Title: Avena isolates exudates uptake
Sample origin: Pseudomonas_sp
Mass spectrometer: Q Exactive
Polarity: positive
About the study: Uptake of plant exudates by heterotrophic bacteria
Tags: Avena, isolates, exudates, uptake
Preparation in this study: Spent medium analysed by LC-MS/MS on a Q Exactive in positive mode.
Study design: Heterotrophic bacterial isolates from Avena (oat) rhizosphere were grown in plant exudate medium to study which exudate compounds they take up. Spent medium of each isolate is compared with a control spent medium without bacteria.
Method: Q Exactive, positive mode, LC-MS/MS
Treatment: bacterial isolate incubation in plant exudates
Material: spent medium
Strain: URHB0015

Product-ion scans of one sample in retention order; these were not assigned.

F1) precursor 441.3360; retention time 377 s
95.0863   45, 173.1328   36, 175.1487   43, 187.1486   54, 199.1485   75, 203.1436   74, 205.1591   65, 223.1694   44, 423.3264   78, 441.3372   100

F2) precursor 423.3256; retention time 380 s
95.0862   16, 119.0866   14, 147.1176   20, 175.1490   13, 187.1486   13, 199.1484   14, 203.1431   19, 205.1600   23, 405.3156   13, 423.3267   100

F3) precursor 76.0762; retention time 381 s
58.0662   100, 59.0740   79, 76.0766   41

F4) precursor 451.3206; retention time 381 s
95.0863   24, 145.1017   26, 147.1170   63, 149.1327   31, 175.1486   23, 187.1490   33, 205.1592   95, 213.1280   40, 231.1380   35, 451.3231   100

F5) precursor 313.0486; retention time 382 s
91.0550   5, 166.0505   3, 180.0123   4, 197.0146   9, 210.0225   45, 211.0259   4, 212.0382   100, 213.0415   5, 313.0497   30

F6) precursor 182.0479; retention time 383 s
56.0506   100, 106.0868   7, 136.0431   48, 164.0712   5, 182.0488   24

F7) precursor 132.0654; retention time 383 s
57.0346   7, 60.0455   100, 68.0505   5, 69.0345   4, 72.0453   9, 73.0293   17, 85.0292   5, 86.0607   6, 114.0556   10, 132.0661   32

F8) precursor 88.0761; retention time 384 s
58.0662   22, 70.0661   24, 72.0453   2, 88.0765   100

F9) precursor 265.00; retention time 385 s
196.9666   3, 223.9773   46, 241.9880   100, 256.0037   25

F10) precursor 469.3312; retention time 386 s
147.1166   18, 175.1489   21, 187.1487   34, 205.1593   62, 213.1279   25, 223.1697   61, 227.1442   20, 231.1388   40, 451.3207   20, 469.3324   100

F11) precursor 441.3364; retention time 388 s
119.0862   38, 147.1175   39, 175.1492   50, 187.1491   52, 199.1485   74, 203.1437   91, 205.1592   71, 223.1695   47, 423.3275   76, 441.3384   100

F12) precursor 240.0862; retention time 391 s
60.0454   23, 69.0344   33, 91.0550   18, 97.0292   42, 104.0350   100, 107.0499   66, 119.0497   56, 137.0600   35, 147.0447   27, 213.9926   25

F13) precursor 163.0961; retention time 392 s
59.0502   37, 69.0345   3, 77.0607   5, 85.0293   8, 87.0449   100, 88.1067   12, 89.0605   24, 103.0761   11, 108.0451   3, 136.0398   10

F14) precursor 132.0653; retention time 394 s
55.0189   6, 57.0346   7, 60.0455   100, 69.0345   8, 72.0454   8, 73.0293   19, 85.0292   6, 86.0611   6, 114.0556   13, 132.0659   29

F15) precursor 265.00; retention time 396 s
223.9773   51, 241.9879   100, 256.0036   28, 265.0039   90

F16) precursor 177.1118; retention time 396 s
57.0346   6, 57.0709   100, 58.0743   3, 85.0656   96, 86.0689   3, 88.0223   5, 103.0760   11, 130.1234   3, 149.0235   5, 159.1019   20

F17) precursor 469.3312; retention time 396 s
95.0864   18, 121.1017   17, 145.1023   19, 175.1490   25, 187.1491   24, 203.1445   19, 205.1590   59, 223.1696   40, 231.1383   45, 469.3324   100

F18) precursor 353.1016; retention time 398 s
57.0710   23, 85.0655   42, 87.0448   63, 159.1020   85, 177.1123   31, 279.0657   100, 293.0816   20, 321.0765   32, 335.0917   17, 353.1029   56

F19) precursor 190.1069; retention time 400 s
60.0455   6, 84.0817   29, 85.0656   29, 87.0449   8, 102.0920   50, 130.1235   8, 144.1023   100, 148.0972   21, 149.0240   12, 190.1078   7

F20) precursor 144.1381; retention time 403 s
55.0553   19, 62.0611   100, 70.0661   3, 83.0864   19, 84.0816   6, 85.0656   9, 102.0920   8, 121.9668   5, 144.1386   8

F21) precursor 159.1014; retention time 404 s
57.0346   49, 57.0710   100, 85.0293   9, 85.0657   83, 103.0760   52, 159.1019   67

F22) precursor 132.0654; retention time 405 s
58.0662   4, 60.0454   100, 61.0406   11, 68.0505   5, 72.0452   10, 73.0293   14, 85.0292   4, 86.0607   6, 114.0555   10, 132.0660   32

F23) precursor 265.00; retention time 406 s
223.9774   36, 241.9881   100, 256.0038   27

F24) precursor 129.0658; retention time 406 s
55.0553   9, 60.0454   4, 82.0660   9, 84.0452   6, 84.0816   9, 86.0610   7, 88.0401   12, 111.0559   100, 127.0509   5, 129.0663   52

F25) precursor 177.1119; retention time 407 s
57.0346   4, 57.0710   100, 85.0657   75, 88.0225   9, 103.0761   11, 145.0288   3, 149.0240   15, 159.1024   20

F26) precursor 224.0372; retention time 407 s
58.9961   3, 69.0709   4, 120.0449   91, 178.0329   39, 182.0488   3, 192.0658   4, 224.0383   100

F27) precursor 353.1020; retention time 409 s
87.0449   52, 103.0762   11, 159.1017   35, 177.1120   19, 265.0858   21, 279.0657   100, 293.0813   24, 321.0767   39, 335.0901   25, 353.1020   48

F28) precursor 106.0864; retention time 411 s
58.0662   94, 88.0764   10, 89.0844   13, 106.0869   100

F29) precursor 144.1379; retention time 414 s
55.0553   21, 62.0610   100, 62.9300   4, 83.0864   22, 84.0816   12, 85.0656   19, 102.0921   14, 121.9665   26, 125.0714   4, 144.1386   12

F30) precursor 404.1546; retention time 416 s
75.0445   4, 91.0550   56, 137.0603   7, 141.0193   4, 193.0864   100, 194.0910   4, 211.0966   52, 225.1324   4

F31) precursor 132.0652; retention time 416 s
58.0661   4, 60.0454   100, 68.0504   4, 72.0453   7, 73.0294   14, 85.0293   6, 86.0608   5, 114.0556   8, 132.0660   28

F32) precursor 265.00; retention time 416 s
196.9659   3, 223.9772   33, 241.9878   100, 256.0037   28

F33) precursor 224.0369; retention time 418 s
54.9852   2, 58.9961   2, 69.0709   17, 105.0012   2, 117.0152   2, 120.0449   57, 120.9963   5, 178.0324   33, 224.0380   100

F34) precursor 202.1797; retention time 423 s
62.0611   13, 85.0655   1, 102.0920   33, 123.1171   2, 146.1183   1, 202.1805   100

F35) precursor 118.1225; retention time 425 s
58.0662   6, 59.0740   5, 72.0817   15, 74.0973   6, 91.0550   2, 100.1128   39, 101.1162   2, 118.1232   100

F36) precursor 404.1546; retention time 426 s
75.0450   3, 91.0550   64, 137.0600   13, 141.0190   5, 193.0864   100, 194.0892   4, 211.0968   61, 213.0688   3

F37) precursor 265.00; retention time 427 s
223.9774   36, 241.9879   100, 256.0034   29, 265.0039   87

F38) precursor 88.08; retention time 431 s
56.0506   3, 70.0661   29, 71.0613   6, 72.0454   2, 88.0765   100

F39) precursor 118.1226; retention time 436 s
58.0662   12, 59.0502   1, 59.0740   11, 72.0817   14, 74.0973   6, 86.0973   1, 91.0548   1, 100.1128   37, 101.0604   2, 118.1232   100

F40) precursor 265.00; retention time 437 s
80.9988   4, 96.1118   4, 128.9053   3, 168.9214   4, 223.9771   34, 241.9880   100, 256.0040   20

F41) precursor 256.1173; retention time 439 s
60.0454   100, 90.0558   10, 137.0600   3, 256.1185   14

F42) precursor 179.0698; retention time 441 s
57.0346   14, 79.0550   10, 105.0342   100, 106.0375   4, 123.0445   24, 179.0712   31

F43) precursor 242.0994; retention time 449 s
59.9732   2, 60.0729   2, 112.0375   14, 126.0201   2, 153.0529   10, 224.0888   4, 242.1001   100

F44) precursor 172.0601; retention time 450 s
72.0453   20, 82.0296   19, 82.0660   18, 84.0453   13, 89.0717   26, 100.0400   18, 126.0554   100, 128.0346   56, 154.0501   37, 172.0608   82

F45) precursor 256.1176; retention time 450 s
60.0454   100, 90.0557   15, 256.1189   11

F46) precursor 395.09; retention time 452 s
103.0396   100, 189.9368   10, 219.0623   24, 255.8640   10

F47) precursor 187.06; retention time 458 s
83.0864   6, 88.0223   34, 104.9928   5, 105.0489   1, 131.9821   1, 142.0697   1, 165.9465   1, 169.0975   2, 187.0582   100

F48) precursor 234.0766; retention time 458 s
56.9464   5, 71.8890   6, 112.0740   34, 144.9934   100, 173.0703   6, 234.0770   60

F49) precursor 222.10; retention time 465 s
58.0662   63, 91.0550   5, 98.9762   15, 116.9868   8, 119.0498   53, 136.0621   52, 163.0401   6, 178.1231   96, 179.1261   5, 222.0977   100

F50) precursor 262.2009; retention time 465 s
75.8821   3, 86.9733   3, 104.9928   39, 133.0176   7, 175.0872   3, 177.0442   6, 203.0226   5, 221.0329   25, 244.1913   7, 262.2021   100

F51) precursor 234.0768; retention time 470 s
51.0280   5, 53.9861   5, 61.0060   5, 70.0043   5, 112.0740   38, 144.9935   100, 230.2172   7, 234.0773   92

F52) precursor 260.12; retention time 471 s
58.0019   3, 122.8389   4, 144.0656   5, 149.0240   6, 171.0769   100, 172.0803   5, 224.1045   5, 227.0653   12

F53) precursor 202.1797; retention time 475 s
62.0611   12, 89.0241   1, 102.0921   33, 128.0550   2, 202.1805   100

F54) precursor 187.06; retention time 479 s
83.0863   3, 88.0223   16, 104.9926   1, 187.0581   100

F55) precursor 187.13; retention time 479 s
83.0864   11, 88.0223   100, 104.9930   5, 105.0483   5, 130.9390   4, 142.0694   3, 168.0880   3, 187.1265   73

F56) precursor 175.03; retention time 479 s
98.9849   8, 128.1006   10, 128.1087   4, 129.0218   18, 129.1051   100, 157.0167   49, 175.0274   58

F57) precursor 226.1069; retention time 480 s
60.0454   100, 90.0557   10, 107.0497   5, 226.1078   13

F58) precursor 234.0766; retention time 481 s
63.0611   4, 77.1082   5, 103.8804   5, 112.0736   34, 144.9932   100, 179.8673   5, 212.8378   6, 234.0776   76

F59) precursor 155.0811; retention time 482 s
95.0611   57, 109.0767   5, 131.9616   3, 137.0713   100, 138.0748   4, 149.9722   4, 155.0820   71

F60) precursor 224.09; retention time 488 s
67.0435   5, 107.0494   8, 120.0452   10, 130.0503   7, 161.0607   43, 165.0552   8, 190.8828   6, 206.0823   26, 224.0919   100

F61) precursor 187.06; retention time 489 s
83.0864   6, 88.0224   85, 104.9931   4, 105.0490   3, 130.9387   3, 143.0078   3, 187.0582   100

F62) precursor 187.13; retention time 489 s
83.0864   15, 88.0223   100, 187.1268   68

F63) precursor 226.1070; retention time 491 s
60.0454   100, 90.0557   11, 107.0497   6, 226.1078   12

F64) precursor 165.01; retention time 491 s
62.9827   77, 101.0087   5, 103.0399   5, 119.0195   37, 124.0248   6, 137.0296   4, 142.0353   88, 143.0376   3, 160.0463   14, 165.0139   100

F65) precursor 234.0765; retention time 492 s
87.9984   3, 88.0766   4, 112.0739   30, 144.9932   100, 173.0332   4, 234.0778   61

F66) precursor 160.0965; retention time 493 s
69.0238   2, 70.0662   35, 72.0454   2, 111.9733   2, 114.0920   45, 118.9680   9, 133.0649   4, 142.0866   4, 160.0972   100

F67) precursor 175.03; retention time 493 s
88.0224   3, 98.9847   24, 128.1010   6, 129.0218   24, 129.1051   100, 156.0671   3, 157.0169   66, 175.0273   90

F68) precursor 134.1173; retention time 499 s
56.0508   3, 98.0972   100, 116.1076   26, 134.1180   59

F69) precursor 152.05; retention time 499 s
58.0663   21, 59.0741   31, 107.0499   7, 134.0607   3, 152.0476   100

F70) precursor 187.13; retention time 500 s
83.0865   10, 88.0224   100, 104.9925   3, 105.0489   4, 187.1269   66

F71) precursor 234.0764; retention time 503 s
92.8969   5, 112.0741   32, 127.0881   4, 144.9934   100, 146.9992   5, 161.8767   5, 173.7892   4, 234.0770   82

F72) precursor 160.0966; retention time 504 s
70.0661   37, 114.0558   4, 114.0919   58, 118.9679   8, 127.0617   9, 142.0866   7, 160.0973   100

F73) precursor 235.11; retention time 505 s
112.0739   4, 144.9935   17, 206.8123   2, 235.1083   100

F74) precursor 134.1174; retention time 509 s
57.0344   2, 58.0663   3, 60.0819   4, 70.0261   2, 72.0454   35, 72.0820   4, 98.0974   11, 116.1076   4, 116.1423   2, 134.1180   100

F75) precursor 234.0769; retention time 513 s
63.0108   3, 112.0740   28, 120.9573   4, 138.1180   3, 144.9935   100, 212.8368   5, 234.0767   57

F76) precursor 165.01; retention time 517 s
62.9827   8, 101.0092   10, 119.0196   49, 124.0250   13, 137.0300   11, 142.0354   100, 143.0368   7, 160.0460   15

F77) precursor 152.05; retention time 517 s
54.9092   3, 58.0661   18, 59.0741   25, 152.0477   100

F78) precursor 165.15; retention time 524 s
88.1067   56, 101.0091   10, 119.0195   48, 124.0247   14, 137.0296   10, 142.0353   100, 143.0366   16, 148.1273   35, 160.0460   18

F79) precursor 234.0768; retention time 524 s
55.9005   4, 98.9414   5, 112.0739   37, 144.9934   100, 149.0064   5, 197.8384   5, 218.8982   6, 234.0776   81

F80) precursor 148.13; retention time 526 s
65.0395   5, 88.0764   9, 88.1067   100, 89.1102   4, 121.0290   42, 148.1275   55

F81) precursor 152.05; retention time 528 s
58.0662   23, 59.0741   30, 63.8836   3, 152.0475   100

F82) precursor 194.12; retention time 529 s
50.0775   2, 58.0663   13, 66.9567   3, 89.0606   5, 100.1036   2, 135.0445   32, 194.1179   100

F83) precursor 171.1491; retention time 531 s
72.0454   43, 83.0863   10, 89.0718   93, 125.1079   3, 171.1496   100

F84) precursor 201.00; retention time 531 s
51.0608   4, 69.9231   4, 82.1151   5, 117.8527   4, 118.9681   31, 133.9910   11, 150.9579   6, 154.9655   4, 159.9703   40, 177.9811   100

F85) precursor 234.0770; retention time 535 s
54.0443   5, 69.9400   5, 112.0740   37, 144.9935   100, 234.0775   67

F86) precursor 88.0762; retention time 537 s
70.0661   31, 72.0454   6, 72.0818   16, 88.0765   100

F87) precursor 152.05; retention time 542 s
56.0715   3, 58.0661   25, 59.0740   26, 113.0621   3, 135.0556   3, 152.0476   100

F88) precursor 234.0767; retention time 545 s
85.9172   3, 112.0740   25, 116.8892   3, 144.9932   100, 146.9753   4, 193.0224   5, 234.0772   71

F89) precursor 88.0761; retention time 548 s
70.0661   31, 72.0454   4, 72.0818   22, 88.0765   100

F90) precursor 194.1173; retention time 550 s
58.0662   8, 89.0606   21, 135.0445   31, 149.0600   7, 194.1185   100

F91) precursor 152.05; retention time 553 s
58.0662   21, 59.0741   29, 143.9393   3, 149.1642   3, 152.0477   100

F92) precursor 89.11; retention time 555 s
70.0661   27, 72.0453   21, 72.0817   100

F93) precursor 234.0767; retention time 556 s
88.0225   4, 112.0738   30, 144.9935   100, 209.7929   3, 234.0779   62

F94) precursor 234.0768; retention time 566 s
112.0740   29, 144.9934   100, 234.0773   64

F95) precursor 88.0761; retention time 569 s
70.0661   35, 72.0454   4, 72.0817   20, 88.0765   100

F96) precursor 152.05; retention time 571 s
58.0662   22, 59.0739   26, 74.0304   3, 111.9563   3, 152.0476   100

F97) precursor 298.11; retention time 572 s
136.0622   100, 167.0546   4, 187.0018   3, 274.9749   6

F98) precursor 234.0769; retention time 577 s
112.0740   30, 144.9934   100, 234.0775   71

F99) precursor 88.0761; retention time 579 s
70.0661   35, 72.0454   5, 72.0818   21, 88.0766   100

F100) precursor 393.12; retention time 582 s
71.0865   20, 85.0903   14, 123.8443   14, 149.0237   100, 150.0272   80, 168.0379   20, 182.0679   14, 228.7461   15, 248.1073   13, 335.1030   18

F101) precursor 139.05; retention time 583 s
56.9659   11, 71.9529   10, 98.9761   100, 116.9865   99, 121.0402   59, 122.0437   4, 134.9969   69, 139.0506   29

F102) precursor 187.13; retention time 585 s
83.0865   15, 88.0225   100, 104.9931   7, 105.0487   3, 187.1270   57

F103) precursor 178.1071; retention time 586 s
88.0224   21, 88.0765   8, 102.0924   3, 114.0920   15, 132.1023   100, 133.1058   3, 178.1079   84

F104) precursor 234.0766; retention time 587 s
103.0398   5, 112.0739   33, 144.9935   100, 234.0775   80

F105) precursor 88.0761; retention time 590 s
70.0661   33, 72.0453   5, 72.0817   17, 88.0765   100

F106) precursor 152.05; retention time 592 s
58.0662   21, 59.0739   18, 135.0444   13, 152.0477   100

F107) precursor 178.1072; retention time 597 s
88.0224   11, 88.0766   9, 114.0920   12, 132.1024   100, 178.1080   98

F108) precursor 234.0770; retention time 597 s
112.0740   28, 144.9935   100, 234.0779   62

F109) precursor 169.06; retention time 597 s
78.0881   38, 84.1026   36, 152.0713   100, 169.0593   84

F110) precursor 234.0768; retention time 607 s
103.0397   3, 112.0739   29, 144.9934   100, 234.0778   59

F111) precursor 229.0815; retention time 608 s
51.9714   3, 67.0130   3, 83.0860   4, 211.0717   47, 229.0827   100

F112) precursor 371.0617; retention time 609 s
60.0565   6, 103.0399   20, 147.0654   11, 269.0291   7, 313.0554   5, 351.8860   5, 371.0648   100

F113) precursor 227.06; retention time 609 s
60.0455   100, 90.0558   10, 114.9623   22, 185.8490   7, 227.0635   68

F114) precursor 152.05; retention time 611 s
55.9248   2, 57.0785   2, 58.0662   19, 59.0740   28, 69.9261   3, 75.1001   3, 152.0476   100

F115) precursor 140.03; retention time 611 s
56.9659   14, 71.9529   8, 74.0975   5, 95.0611   4, 98.9761   100, 116.9865   93, 121.0289   4, 134.9969   65

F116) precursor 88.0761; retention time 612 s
70.0661   36, 72.0455   4, 72.0818   16, 88.0765   100

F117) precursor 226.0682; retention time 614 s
60.0455   100, 90.0556   11, 107.0496   5, 147.0451   3, 226.0695   37

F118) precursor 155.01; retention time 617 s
57.0346   13, 98.9849   100, 155.0107   14
